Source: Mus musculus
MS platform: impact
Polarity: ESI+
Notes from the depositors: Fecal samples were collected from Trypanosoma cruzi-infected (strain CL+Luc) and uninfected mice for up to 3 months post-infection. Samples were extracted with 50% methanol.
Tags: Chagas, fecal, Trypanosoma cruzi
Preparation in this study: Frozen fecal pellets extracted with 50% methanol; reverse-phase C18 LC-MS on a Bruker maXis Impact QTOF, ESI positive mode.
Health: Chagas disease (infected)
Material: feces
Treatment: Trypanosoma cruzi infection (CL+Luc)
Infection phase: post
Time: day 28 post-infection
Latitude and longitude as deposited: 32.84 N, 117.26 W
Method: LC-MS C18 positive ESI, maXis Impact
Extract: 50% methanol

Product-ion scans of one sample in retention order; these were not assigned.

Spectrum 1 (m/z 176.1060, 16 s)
69.0405: 62, 70.0707: 999, 84.0497: 117, 84.0871: 98, 87.0505: 262, 98.0643: 418, 113.0756: 389, 114.0613: 48, 116.0745: 238, 119.0216: 104, 128.0735: 51, 130.0545: 64, 130.0906: 77, 133.0413: 62, 159.0806: 159, 161.0328: 66

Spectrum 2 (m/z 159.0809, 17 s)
58.0709: 206, 60.0871: 246, 70.0698: 344, 83.0645: 219, 84.0505: 235, 86.9955: 263, 101.0641: 999, 103.0271: 379, 121.0380: 227, 133.0387: 574, 151.0490: 379

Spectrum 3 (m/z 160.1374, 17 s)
60.0870: 75, 70.0704: 81, 73.0712: 74, 83.0539: 143, 84.0495: 61, 85.0179: 108, 86.9961: 77, 101.0636: 344, 103.0280: 123, 115.0277: 162, 119.0216: 88, 121.0389: 254, 131.0214: 136, 133.0391: 291, 148.9633: 57, 151.0507: 113, 156.9788: 162, 160.1369: 999

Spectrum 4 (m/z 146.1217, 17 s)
60.0850: 35, 67.0594: 46, 82.0695: 32, 84.0488: 528, 84.0854: 999, 85.0894: 88, 86.0996: 41, 87.0480: 269, 100.0271: 34, 130.0935: 37, 133.0346: 40, 146.1229: 191

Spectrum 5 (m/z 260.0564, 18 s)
101.0131: 178, 119.0218: 338, 129.0074: 573, 131.0229: 307, 137.0318: 179, 142.0418: 183, 143.0234: 253, 147.0170: 999, 148.0193: 173, 155.0220: 192, 159.0187: 314, 161.0328: 330, 173.0328: 399, 177.0287: 178, 190.9904: 500, 191.9941: 177, 192.9941: 170, 220.9842: 200

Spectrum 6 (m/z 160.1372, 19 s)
83.0535: 150, 84.0488: 125, 85.0174: 291, 86.9965: 161, 101.0642: 353, 103.0284: 480, 104.0281: 137, 105.0070: 217, 115.0297: 127, 119.0215: 136, 121.0387: 278, 123.0197: 186, 131.0241: 278, 133.0387: 484, 134.0414: 108, 151.0470: 224, 156.9794: 102, 160.1375: 999

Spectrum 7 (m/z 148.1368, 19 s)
68.9874: 90, 82.0191: 59, 84.0488: 862, 84.0853: 999, 86.9971: 202, 87.0502: 89, 88.0443: 43, 96.9918: 43, 100.0287: 54, 102.0569: 54, 105.0074: 422, 110.0140: 47, 123.0177: 202, 128.0225: 135, 131.0209: 42, 146.0345: 95, 146.1215: 50, 148.1371: 275

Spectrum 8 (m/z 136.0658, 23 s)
65.0197: 22, 66.0402: 17, 67.0352: 16, 82.0441: 33, 91.0597: 20, 92.0282: 163, 92.0613: 11, 93.0480: 41, 94.0444: 67, 95.0477: 17, 95.0660: 22, 109.0557: 72, 110.0388: 98, 119.0393: 999, 120.0403: 59, 121.0436: 49, 136.0657: 462

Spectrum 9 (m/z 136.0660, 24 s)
65.0190: 17, 67.0332: 12, 77.0190: 11, 82.0433: 30, 91.0581: 15, 92.0284: 192, 93.0318: 20, 93.0489: 98, 94.0446: 75, 109.0542: 88, 110.0392: 175, 112.0544: 13, 118.9259: 10, 119.0392: 999, 120.0425: 58, 121.0437: 36, 136.0658: 558

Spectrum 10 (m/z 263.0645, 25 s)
98.9789: 127, 101.0128: 99, 119.0218: 144, 122.0754: 999, 129.0078: 153, 131.0225: 112, 144.0514: 352, 147.0181: 235, 161.0328: 113, 162.9969: 298, 172.9815: 138, 173.0331: 227, 189.0395: 133, 190.9926: 744, 191.9936: 112, 192.9917: 142, 218.9872: 464, 229.0448: 169

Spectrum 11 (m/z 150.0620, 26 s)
68.9877: 153, 82.0180: 102, 84.0491: 664, 86.9969: 760, 87.9990: 93, 100.0271: 142, 105.0074: 999, 106.0087: 221, 110.0139: 205, 110.0403: 206, 118.0408: 209, 119.0246: 80, 123.0186: 519, 124.0171: 85, 128.0237: 431, 129.0267: 78, 133.0565: 149, 146.0345: 313

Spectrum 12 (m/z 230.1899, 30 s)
86.1019: 72, 100.0800: 999, 101.0823: 73, 105.0075: 112, 114.0958: 167, 117.0082: 114, 119.0047: 97, 123.0166: 68, 131.0231: 118, 136.0993: 100, 149.0332: 110, 159.0171: 88, 177.0300: 120, 186.0774: 84, 187.0137: 144, 205.0221: 191, 228.1470: 74, 230.1907: 110

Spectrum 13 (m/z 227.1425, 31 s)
84.0854: 116, 100.0797: 274, 105.0080: 91, 117.0060: 92, 135.0962: 422, 136.1025: 156, 138.9680: 91, 149.1109: 704, 156.9815: 109, 163.1255: 115, 165.1054: 92, 174.9895: 248, 179.1215: 163, 184.9728: 112, 191.1235: 163, 205.0211: 108, 209.1350: 196, 227.1431: 999

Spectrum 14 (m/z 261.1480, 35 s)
84.0501: 199, 84.0852: 999, 86.1011: 454, 114.0595: 168, 119.0213: 110, 129.0093: 212, 130.0530: 171, 142.0547: 110, 147.0176: 196, 166.0760: 157, 170.0861: 151, 182.9857: 121, 185.0341: 110, 195.1157: 266, 213.1266: 246, 236.0466: 119, 246.0900: 188, 254.0616: 174

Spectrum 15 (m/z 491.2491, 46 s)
127.0925: 135, 129.1441: 76, 136.0696: 72, 159.0626: 94, 162.0577: 85, 169.1018: 449, 199.1104: 177, 201.0706: 252, 222.1658: 124, 235.0609: 93, 240.1729: 387, 241.1811: 82, 252.0849: 112, 253.0899: 82, 272.1448: 127, 280.0204: 77, 306.1288: 178, 491.2484: 999

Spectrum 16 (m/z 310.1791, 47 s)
84.0838: 66, 110.0723: 68, 116.0732: 86, 116.9900: 69, 120.0836: 90, 122.0660: 68, 150.0598: 96, 162.0606: 152, 166.0916: 88, 201.9849: 83, 208.0413: 92, 213.1279: 311, 219.9947: 411, 238.0059: 999, 249.1692: 68, 256.0167: 697, 286.9321: 70, 310.1774: 97

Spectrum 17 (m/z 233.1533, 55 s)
69.0743: 239, 74.0660: 999, 86.1008: 483, 110.0768: 395, 116.9916: 228, 128.1101: 260, 132.1063: 728, 158.9314: 218, 167.9200: 239, 168.9296: 301, 170.9668: 269, 174.9916: 271, 185.9288: 247, 186.9399: 207, 187.1478: 279, 198.9342: 980, 216.9458: 948, 230.9294: 263

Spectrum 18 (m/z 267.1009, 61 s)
84.0871: 87, 92.0538: 54, 120.0487: 999, 120.0828: 79, 121.0511: 62, 122.0729: 57, 123.0476: 149, 130.0705: 48, 131.0043: 49, 134.0658: 55, 140.0076: 51, 146.0646: 58, 151.0622: 53, 152.0650: 50, 221.1684: 79, 234.9533: 138, 252.9714: 57, 264.9124: 52

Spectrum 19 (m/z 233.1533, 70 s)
74.0645: 357, 84.0845: 193, 84.9639: 149, 86.1010: 282, 158.9301: 192, 169.9354: 181, 183.9184: 188, 185.0845: 291, 186.9426: 154, 198.9325: 667, 216.9461: 999, 230.9366: 153

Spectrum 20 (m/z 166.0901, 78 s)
84.9644: 999, 91.0580: 54, 93.0737: 71, 95.0528: 60, 102.9759: 204, 103.0582: 725, 104.0618: 75, 118.0682: 72, 120.0849: 763, 120.9867: 106, 121.0874: 91, 124.9778: 52, 133.9846: 189, 138.9960: 55, 142.9914: 237, 144.0479: 101, 145.0587: 59, 146.0649: 97

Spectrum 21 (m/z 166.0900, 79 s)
84.9646: 999, 91.0601: 96, 93.0758: 56, 94.9964: 46, 95.0538: 58, 102.9744: 190, 103.0577: 385, 105.0488: 114, 120.0841: 880, 120.9848: 80, 121.0903: 79, 128.0520: 92, 133.9848: 170, 142.9888: 228, 145.0567: 67, 148.0423: 87, 152.9542: 62

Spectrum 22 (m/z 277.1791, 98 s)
91.0587: 38, 100.0798: 122, 118.0907: 54, 136.0808: 125, 168.9288: 40, 169.9358: 49, 186.9375: 31, 198.9316: 109, 203.9406: 37, 213.9270: 49, 216.9449: 154, 234.9548: 999, 235.9542: 116, 236.9553: 63, 248.9443: 51, 252.9657: 389, 253.9630: 31, 254.9630: 45

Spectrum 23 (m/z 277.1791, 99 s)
84.9646: 43, 91.0593: 34, 100.0807: 102, 116.0757: 38, 118.0908: 77, 136.0798: 92, 169.9368: 42, 183.9153: 31, 198.9352: 90, 203.9441: 46, 204.9510: 45, 213.9242: 38, 216.9458: 172, 234.9559: 999, 235.9540: 155, 236.9524: 93, 248.9467: 44, 252.9649: 342

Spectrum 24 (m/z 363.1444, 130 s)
86.0405: 141, 111.0581: 34, 150.0572: 35, 167.1087: 69, 176.0728: 40, 219.0822: 33, 232.1123: 77, 233.0950: 73, 260.1062: 154, 278.1148: 232, 300.9016: 40, 304.0965: 999, 305.0983: 111, 306.1002: 34, 323.8726: 41, 336.9156: 36, 337.2057: 48, 338.9165: 46

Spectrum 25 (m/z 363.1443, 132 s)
74.0634: 38, 86.0387: 119, 111.0590: 71, 113.0784: 55, 176.0748: 49, 205.1025: 67, 219.0791: 70, 232.1124: 76, 260.1058: 343, 261.1131: 44, 278.1161: 376, 279.1205: 78, 285.1010: 41, 300.8941: 43, 304.0965: 999, 305.1007: 99, 337.2068: 40, 338.9127: 66

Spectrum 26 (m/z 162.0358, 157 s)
79.0583: 62, 89.0427: 443, 91.0577: 44, 95.0541: 41, 105.0488: 59, 106.0683: 45, 107.0533: 132, 116.0538: 999, 117.0595: 138, 119.0237: 72, 128.0280: 84, 133.0565: 94, 134.0644: 431, 143.0403: 54, 144.0485: 770, 145.0531: 122, 146.0620: 96, 148.0433: 41

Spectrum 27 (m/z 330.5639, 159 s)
134.0636: 40, 144.0485: 47, 162.0589: 999, 163.0621: 101, 192.0369: 36, 202.0212: 62, 208.0641: 96, 210.0471: 76, 220.0310: 85, 228.0572: 68, 236.0272: 38, 238.0420: 140, 246.0116: 54, 254.0372: 71, 256.0528: 160, 264.0210: 152, 282.0317: 419, 300.0420: 68

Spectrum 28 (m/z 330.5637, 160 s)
134.0648: 36, 144.0483: 39, 162.0590: 999, 163.0622: 100, 192.0364: 41, 202.0213: 61, 208.0640: 93, 210.0471: 81, 220.0318: 92, 228.0577: 69, 238.0421: 149, 246.0109: 48, 254.0372: 75, 256.0522: 153, 264.0214: 158, 282.0317: 414, 283.0354: 40, 300.0414: 75

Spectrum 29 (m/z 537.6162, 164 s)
162.0589: 999, 163.0621: 98, 190.0534: 268, 191.0566: 41, 208.0640: 658, 209.0666: 80, 236.0435: 62, 246.0103: 59, 264.0212: 171, 282.0315: 534, 283.0344: 62, 300.0421: 95, 411.0795: 24, 453.0630: 656, 454.0666: 159, 455.0662: 36, 471.0739: 233, 472.0770: 57

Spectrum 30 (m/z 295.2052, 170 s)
107.0535: 865, 130.1263: 122, 136.0784: 241, 149.0645: 216, 161.1124: 225, 162.0583: 333, 191.0392: 126, 206.1215: 999, 207.1250: 113, 208.0588: 310, 221.1313: 111, 224.0545: 204, 238.0410: 120, 252.0479: 525, 264.0213: 112, 268.0442: 112, 278.1797: 661, 279.1833: 110

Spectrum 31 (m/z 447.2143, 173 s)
72.0860: 23, 86.1014: 24, 117.0358: 56, 119.0513: 23, 130.0913: 24, 136.0800: 24, 137.0654: 26, 145.0324: 385, 146.0374: 41, 149.0616: 31, 175.0417: 117, 177.0584: 999, 178.0616: 120, 217.1202: 21, 282.0310: 33, 311.0946: 78, 341.1048: 29, 359.1133: 31

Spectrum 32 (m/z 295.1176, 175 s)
84.0852: 103, 86.1016: 168, 107.0531: 112, 119.0389: 55, 120.0479: 61, 129.1052: 70, 136.0657: 999, 137.0672: 74, 147.0484: 109, 162.0460: 393, 165.0575: 51, 176.0591: 62, 224.0513: 52, 238.0427: 49, 250.0275: 78, 252.0496: 88, 268.0476: 86, 282.0314: 51

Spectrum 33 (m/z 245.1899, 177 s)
69.0745: 109, 84.0835: 146, 86.1006: 999, 91.0601: 58, 94.0687: 51, 102.0957: 56, 103.0588: 114, 121.0316: 49, 123.1225: 52, 140.0535: 66, 144.0480: 52, 144.0871: 52, 146.0660: 68, 162.0585: 135, 192.0362: 61, 210.0518: 117, 220.0286: 94, 238.0412: 93

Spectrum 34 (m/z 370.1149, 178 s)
84.0852: 151, 110.0755: 94, 126.0964: 144, 130.0907: 271, 137.0730: 102, 138.0805: 98, 146.0627: 93, 162.0611: 139, 179.1218: 999, 180.1237: 272, 262.1977: 215, 304.2044: 114, 330.1203: 108, 350.2121: 519, 351.2133: 341, 367.2358: 175, 368.2416: 208, 370.1138: 270

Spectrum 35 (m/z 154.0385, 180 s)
72.9412: 45, 90.9522: 37, 91.0573: 39, 117.0614: 59, 128.0539: 999, 129.0499: 100, 130.0683: 79, 144.0482: 44, 145.0571: 96, 146.0634: 735, 147.0681: 36

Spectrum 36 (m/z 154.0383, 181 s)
56.9708: 36, 72.9421: 32, 91.0572: 61, 104.0534: 34, 115.0456: 34, 117.0613: 77, 118.0678: 47, 119.0522: 29, 120.0292: 33, 128.0533: 904, 129.0546: 109, 130.0436: 42, 130.0680: 71, 132.0487: 109, 144.0482: 39, 145.0584: 116, 146.0643: 999, 147.0686: 64

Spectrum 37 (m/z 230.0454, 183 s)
128.0537: 219, 129.0545: 30, 132.0485: 26, 146.0635: 999, 147.0673: 91, 162.0598: 26, 168.1422: 21, 174.0264: 23, 183.0939: 102, 184.0119: 101, 186.0267: 39, 192.0384: 24, 202.0211: 182, 203.0225: 25, 204.0382: 56, 220.0317: 390, 221.0337: 31, 222.0470: 100

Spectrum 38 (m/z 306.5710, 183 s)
128.0529: 102, 146.0641: 999, 147.0672: 117, 162.0595: 42, 174.0592: 42, 186.0269: 51, 188.0740: 54, 192.0692: 106, 202.0210: 93, 204.0366: 69, 220.0314: 169, 222.0465: 110, 230.0163: 54, 238.0423: 279, 240.0582: 161, 248.0260: 196, 266.0373: 406, 284.0467: 55

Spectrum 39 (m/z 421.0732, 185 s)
146.0640: 120, 159.0959: 56, 162.0585: 90, 202.0220: 42, 204.0360: 54, 214.0506: 103, 220.0307: 114, 222.0464: 120, 230.0182: 152, 230.0454: 145, 238.0420: 132, 240.0584: 131, 248.0259: 337, 249.0282: 53, 266.0369: 999, 267.0373: 108, 284.0466: 156, 421.0718: 52

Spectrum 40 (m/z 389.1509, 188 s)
86.1016: 97, 110.0749: 95, 120.0829: 79, 136.0797: 97, 137.0644: 75, 144.1063: 72, 146.0649: 104, 162.0580: 101, 257.0969: 184, 266.0378: 200, 267.0909: 77, 285.1038: 228, 300.1096: 108, 301.1211: 100, 325.1353: 127, 343.1391: 264, 387.1205: 90, 387.1599: 999

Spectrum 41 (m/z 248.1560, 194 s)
84.0840: 99, 91.0583: 84, 103.0588: 66, 107.0534: 121, 112.1159: 210, 113.0752: 118, 119.0526: 72, 120.0616: 76, 131.0539: 109, 155.1226: 567, 205.0206: 106, 207.0845: 77, 209.0434: 94, 210.0718: 144, 223.0317: 242, 225.0951: 999, 226.0982: 159, 241.0415: 169

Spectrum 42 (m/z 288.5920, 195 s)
107.0531: 259, 120.0844: 104, 121.0670: 133, 164.0753: 190, 187.0128: 134, 203.0050: 151, 205.0213: 398, 206.1208: 492, 221.0152: 263, 223.0304: 869, 238.0398: 169, 239.0259: 462, 241.0426: 999, 256.0524: 261, 257.0378: 370, 259.0513: 152, 269.0104: 130, 287.0201: 534

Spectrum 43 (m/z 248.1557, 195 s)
84.0847: 182, 91.0584: 119, 107.0531: 144, 112.1161: 205, 113.0753: 147, 119.0537: 88, 120.0608: 115, 131.0530: 127, 155.1221: 578, 179.0902: 108, 182.0759: 98, 205.0219: 172, 209.0426: 98, 210.0713: 196, 223.0312: 281, 225.0949: 999, 226.0975: 147, 241.0414: 234

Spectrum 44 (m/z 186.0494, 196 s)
91.0576: 183, 93.0741: 158, 95.0531: 135, 103.0590: 402, 105.0495: 264, 107.0532: 999, 108.0577: 85, 116.0392: 64, 118.0732: 69, 121.0688: 971, 122.0733: 77, 132.9995: 199, 149.0633: 77, 151.0095: 172, 169.0198: 105, 174.9886: 142, 175.0096: 74, 177.0274: 85

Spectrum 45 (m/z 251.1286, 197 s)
84.0856: 91, 107.0535: 110, 133.0010: 60, 151.0106: 99, 155.1215: 126, 169.0225: 101, 177.0273: 70, 187.0123: 188, 187.0304: 157, 195.0338: 68, 205.0213: 374, 209.0421: 189, 213.0464: 96, 223.0314: 999, 225.0931: 141, 226.0969: 146, 234.9530: 114, 241.0415: 679

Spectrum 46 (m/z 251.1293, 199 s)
93.0754: 108, 123.0431: 99, 135.1210: 158, 136.1226: 147, 155.0419: 105, 155.1209: 138, 169.0210: 118, 177.0291: 104, 187.0123: 166, 187.0340: 100, 205.0219: 475, 209.0430: 123, 213.0479: 115, 219.0573: 101, 223.0308: 999, 223.1030: 147, 234.9563: 250, 241.0415: 769

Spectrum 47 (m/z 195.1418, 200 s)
77.0441: 41, 79.0581: 163, 81.0756: 64, 91.0584: 159, 93.0744: 279, 95.0555: 99, 97.0691: 52, 105.0491: 134, 105.0755: 65, 107.0536: 67, 107.0894: 196, 129.0541: 39, 133.1047: 183, 135.0502: 60, 135.1207: 999, 136.1241: 55, 147.0675: 47, 174.9883: 74

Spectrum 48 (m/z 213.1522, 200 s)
67.0596: 26, 79.0589: 148, 81.0740: 59, 83.0537: 50, 91.0584: 103, 93.0747: 362, 95.0534: 49, 95.0907: 27, 97.0686: 48, 105.0499: 65, 105.0733: 54, 107.0897: 192, 121.0686: 31, 133.1053: 120, 135.1207: 999, 136.1247: 81, 149.1363: 43, 159.1207: 26

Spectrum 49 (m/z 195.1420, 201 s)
79.0594: 158, 81.0767: 88, 83.0533: 69, 91.0582: 180, 93.0738: 427, 95.0528: 94, 97.0688: 41, 105.0486: 115, 105.0735: 98, 107.0542: 74, 107.0895: 251, 115.0583: 48, 129.0569: 41, 133.1039: 105, 135.0478: 76, 135.1210: 999, 136.1230: 55, 174.9878: 66

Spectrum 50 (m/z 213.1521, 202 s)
79.0591: 235, 81.0753: 65, 83.0540: 62, 84.9668: 42, 91.0593: 97, 93.0747: 266, 95.0530: 52, 97.0701: 74, 105.0490: 62, 105.0746: 97, 107.0512: 55, 107.0897: 236, 121.1043: 42, 125.0634: 49, 133.1050: 165, 135.1208: 999, 136.1242: 55, 151.1169: 75

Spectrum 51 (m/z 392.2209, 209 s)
86.1008: 160, 88.0805: 83, 98.1004: 619, 99.1051: 70, 120.0852: 144, 132.0859: 63, 136.0824: 64, 155.1219: 179, 166.0912: 82, 171.1544: 283, 183.1176: 54, 199.1478: 789, 200.1480: 116, 235.1211: 98, 242.0613: 61, 319.1765: 999, 320.1786: 154, 365.1299: 73

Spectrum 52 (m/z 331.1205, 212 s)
107.0541: 57, 121.0693: 84, 123.0481: 336, 137.0631: 48, 149.0636: 999, 150.0670: 89, 152.0750: 248, 161.0639: 313, 162.0677: 48, 165.0585: 104, 170.0860: 123, 177.0575: 42, 259.1187: 93, 267.1027: 52, 280.0748: 77, 283.1243: 107, 295.1009: 78, 301.1338: 56

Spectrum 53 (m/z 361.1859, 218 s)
86.1012: 23, 105.0758: 16, 107.0540: 26, 110.0710: 22, 120.0861: 28, 121.0687: 17, 137.0620: 37, 149.0979: 18, 159.0848: 16, 163.0717: 18, 180.1071: 19, 231.1247: 33, 289.1654: 999, 290.1689: 122, 291.1742: 23, 299.1305: 17, 303.1794: 17, 361.1864: 716

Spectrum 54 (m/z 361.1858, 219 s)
70.0695: 24, 110.0747: 28, 116.0737: 22, 120.0818: 38, 121.1051: 24, 123.0845: 23, 130.0707: 37, 145.1041: 19, 149.0645: 34, 166.0921: 18, 177.0599: 19, 180.1048: 32, 189.1281: 19, 289.0686: 18, 289.1654: 999, 290.1689: 101, 303.1807: 31, 361.1863: 790

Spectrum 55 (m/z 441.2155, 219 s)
98.0648: 143, 107.0527: 82, 147.0484: 514, 157.1131: 182, 204.1054: 338, 205.1374: 151, 206.1212: 999, 207.1255: 119, 225.0952: 311, 267.1052: 158, 276.2091: 119, 277.1933: 200, 285.1158: 192, 292.2063: 131, 294.2203: 134, 323.0940: 98, 425.2486: 118, 441.2160: 475

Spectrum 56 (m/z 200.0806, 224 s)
84.0867: 56, 91.0601: 64, 106.9966: 113, 120.9574: 67, 122.9528: 49, 125.0038: 140, 128.0082: 57, 140.9655: 74, 147.0542: 61, 156.9778: 180, 158.9725: 167, 170.0651: 49, 173.0504: 52, 174.9882: 553, 176.9847: 999, 192.0361: 93, 194.9960: 262

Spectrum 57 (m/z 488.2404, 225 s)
86.1003: 29, 102.0598: 34, 108.0484: 99, 109.0553: 26, 120.0859: 64, 122.0643: 143, 126.0595: 107, 138.0586: 207, 148.0431: 43, 166.0538: 999, 166.0901: 21, 167.0576: 122, 170.1224: 61, 180.1059: 23, 295.1682: 170, 296.1764: 28, 341.1755: 27, 488.2423: 273

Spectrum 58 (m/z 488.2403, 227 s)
86.1008: 51, 102.0595: 37, 108.0491: 89, 120.0857: 47, 122.0648: 185, 126.0597: 102, 138.0588: 223, 145.0668: 35, 148.0437: 61, 156.0818: 35, 166.0538: 999, 167.0564: 95, 170.1209: 65, 233.1324: 52, 243.0912: 221, 244.0954: 53, 295.1692: 141, 488.2402: 212

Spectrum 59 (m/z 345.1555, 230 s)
84.0857: 96, 116.0742: 67, 120.0834: 87, 147.1191: 98, 204.0674: 59, 227.0866: 58, 230.0453: 61, 243.0965: 62, 253.1015: 78, 257.1129: 74, 273.1332: 999, 274.1410: 171, 281.0908: 66, 287.1516: 138, 299.1068: 82, 309.0914: 91, 327.1032: 99, 345.1550: 903

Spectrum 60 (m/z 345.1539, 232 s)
84.0870: 90, 86.0999: 95, 107.0509: 93, 130.0694: 104, 159.1209: 74, 166.0893: 99, 215.1276: 101, 230.0458: 106, 243.0916: 70, 255.0791: 84, 273.1342: 966, 274.1378: 100, 281.0917: 97, 287.1502: 166, 299.1140: 80, 309.0893: 110, 327.1035: 113, 345.1544: 999

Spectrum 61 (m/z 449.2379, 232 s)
86.1001: 40, 110.0762: 50, 116.0750: 43, 120.0851: 82, 130.0691: 34, 130.0912: 39, 146.0859: 76, 159.0926: 52, 177.0576: 36, 180.1052: 99, 239.1806: 34, 243.0888: 45, 349.1667: 45, 365.1575: 34, 377.2165: 999, 378.2212: 204, 379.2191: 54, 449.2379: 875

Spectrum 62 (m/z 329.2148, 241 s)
93.0741: 573, 105.0758: 872, 107.0535: 815, 107.0895: 527, 109.0688: 484, 119.0887: 784, 121.0699: 557, 131.0885: 688, 133.1043: 577, 145.1042: 999, 146.0616: 611, 147.1217: 907, 149.1012: 484, 154.0559: 726, 157.1037: 592, 159.1197: 757, 161.1373: 611, 285.1477: 550

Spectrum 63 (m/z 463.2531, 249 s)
86.1003: 45, 104.0564: 97, 110.0759: 338, 133.0355: 171, 146.1011: 62, 150.0617: 242, 156.0812: 497, 180.1058: 74, 192.1057: 211, 285.1634: 62, 343.1713: 61, 344.1764: 335, 391.2337: 833, 392.2363: 228, 420.2906: 53, 450.1736: 42, 461.2573: 80, 463.2546: 999

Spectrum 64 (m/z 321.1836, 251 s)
83.0907: 156, 108.0852: 792, 126.0962: 327, 134.0637: 196, 134.1018: 88, 136.0796: 905, 148.0803: 674, 149.0850: 109, 150.0955: 999, 151.1005: 69, 166.0896: 403, 168.1063: 771, 176.0756: 131, 178.0901: 381, 194.0846: 509, 196.1008: 329, 233.1679: 89, 275.1793: 98

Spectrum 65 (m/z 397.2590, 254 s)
107.0887: 44, 145.1044: 51, 147.0829: 84, 157.1044: 34, 175.0789: 75, 201.0952: 134, 215.1105: 37, 270.0687: 38, 271.1743: 124, 342.2451: 45, 359.2748: 46, 361.2905: 75, 377.2339: 85, 377.2851: 33, 379.2425: 33, 379.2989: 73, 395.2412: 364, 397.2579: 999

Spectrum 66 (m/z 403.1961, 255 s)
107.0892: 23, 159.1205: 23, 243.1033: 24, 271.0719: 26, 273.1358: 25, 273.1676: 76, 331.1763: 999, 332.1788: 215, 333.1867: 26, 339.1461: 39, 345.1917: 70, 357.1613: 133, 358.1725: 26, 375.1684: 44, 389.1881: 25, 401.2484: 26, 401.2945: 52, 403.1953: 966

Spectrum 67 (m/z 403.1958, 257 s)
95.0913: 25, 107.0898: 29, 143.0886: 18, 147.1208: 20, 246.9837: 24, 255.1573: 24, 273.1708: 100, 274.1748: 19, 331.1756: 999, 332.1791: 177, 333.1804: 29, 339.1570: 25, 345.1930: 108, 357.1603: 70, 375.1751: 27, 385.1654: 19, 401.2880: 26, 403.1964: 873

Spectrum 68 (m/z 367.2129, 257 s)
83.0903: 164, 105.0742: 50, 107.0541: 66, 110.0643: 147, 119.0902: 63, 124.0797: 306, 125.0856: 155, 126.0959: 166, 134.0995: 99, 179.0396: 52, 206.1216: 67, 276.1977: 59, 329.0471: 55, 331.0665: 107, 343.0661: 135, 349.1956: 64, 365.1944: 183, 367.2132: 999

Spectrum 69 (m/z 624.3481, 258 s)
299.1431: 24, 301.1582: 32, 343.1683: 100, 344.1754: 99, 345.1759: 16, 373.1779: 48, 394.2161: 51, 438.2047: 35, 464.2198: 22, 465.2250: 19, 466.2356: 999, 467.2422: 616, 468.2491: 375, 469.2524: 92, 591.3206: 337, 592.3221: 117, 593.3265: 24, 622.0305: 18

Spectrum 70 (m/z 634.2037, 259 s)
180.1035: 16, 345.1469: 127, 470.2287: 17, 500.2162: 21, 510.2215: 15, 518.2231: 26, 520.2694: 17, 522.2438: 34, 534.2210: 133, 535.2202: 42, 536.2368: 999, 537.2400: 317, 538.2385: 97, 539.2379: 19, 540.2345: 19, 552.2310: 20, 554.2456: 94, 555.2515: 24

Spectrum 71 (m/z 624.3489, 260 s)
343.1686: 98, 344.1750: 112, 373.1779: 999, 374.1808: 265, 421.2380: 69, 464.2197: 374, 465.2254: 369, 466.2346: 916, 467.2415: 524, 468.2492: 368, 469.2536: 89, 496.2458: 158, 497.2513: 129, 589.3045: 167, 590.3046: 72, 591.3176: 274, 592.3215: 104, 593.3309: 74

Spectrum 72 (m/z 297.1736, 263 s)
83.0907: 169, 110.0636: 260, 124.0794: 331, 125.0855: 218, 126.0959: 209, 136.0800: 246, 164.0747: 373, 180.1073: 148, 211.1282: 314, 212.1351: 306, 225.1406: 327, 269.1365: 167, 270.1411: 211, 271.1458: 249, 283.1486: 210, 284.1533: 105, 285.1632: 999, 286.1663: 160

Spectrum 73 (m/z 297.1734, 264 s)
110.0656: 231, 124.0792: 465, 125.0873: 200, 126.0965: 215, 136.0794: 293, 164.0738: 350, 180.1064: 90, 211.1274: 340, 212.1337: 148, 224.1337: 121, 225.1409: 178, 269.1323: 204, 270.1406: 228, 271.1467: 188, 281.0854: 98, 283.1465: 167, 285.1631: 999, 286.1669: 201

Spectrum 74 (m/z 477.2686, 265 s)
156.0824: 49, 229.0788: 72, 247.0901: 110, 333.1763: 57, 343.1630: 74, 351.1862: 213, 369.1946: 164, 370.1992: 60, 387.2066: 49, 399.1252: 45, 401.1366: 48, 405.2477: 849, 406.2533: 154, 433.1627: 73, 451.1715: 74, 452.1713: 50, 475.2738: 50, 477.2694: 999
